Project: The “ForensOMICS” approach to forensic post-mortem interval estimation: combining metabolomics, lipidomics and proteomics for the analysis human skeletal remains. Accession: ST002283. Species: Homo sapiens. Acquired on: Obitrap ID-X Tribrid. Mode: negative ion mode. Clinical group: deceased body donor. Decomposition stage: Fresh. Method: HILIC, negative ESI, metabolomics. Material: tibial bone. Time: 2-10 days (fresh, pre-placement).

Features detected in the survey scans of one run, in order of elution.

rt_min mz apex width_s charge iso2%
3.43 752.494 6.5e4 9 - -
3.43 606.321 6.3e4 10 1 47
3.43 676.390 5.7e4 9 - -
3.43 697.443 4.6e4 5 - -
3.43 880.578 4.3e4 4 - -
3.43 389.300 3.8e4 3 - -
3.44 362.281 1.4e5 5 1 29
3.44 681.492 8.1e4 11 1 -
3.44 613.429 6.4e4 7 - -
3.44 698.447 6.1e4 11 - -
3.44 801.478 5.9e4 6 - -
3.44 438.287 5.7e4 11 - -
3.44 583.213 4.1e4 15 - -
3.45 372.310 1.9e5 6 1 -
3.45 649.370 5.1e4 10 - -
3.45 849.490 4.8e4 11 - -
3.45 660.467 4.7e4 10 - -
3.45 886.585 3.8e4 5 - -
3.46 564.388 1.2e5 5 1 -
3.47 752.529 1.1e5 4 - -
3.47 799.464 6.2e4 5 1 -
3.47 802.482 4.4e4 5 - -
3.47 463.377 4.2e4 8 - -
3.47 541.335 4.1e4 6 - -
3.48 825.480 1.2e5 6 1 -
3.48 593.364 1.2e5 6 1 -
3.48 841.473 7.4e4 5 1 -
3.48 442.892 4.8e4 175 - -
3.49 779.492 5.3e4 13 - -
3.51 875.621 1.1e5 20 - -
3.51 803.564 6.9e4 17 - -
3.52 829.600 9.3e4 7 - -
3.52 587.430 5.7e4 5 - -
3.52 453.367 5.2e4 6 - -
3.52 597.435 5.1e4 13 - -
3.52 834.545 5.1e4 13 1 -
3.53 805.580 1.5e5 53 1 -
3.53 524.370 6.8e4 7 - -
3.56 792.568 1.3e5 16 - -
3.56 851.621 1.2e5 40 1 -
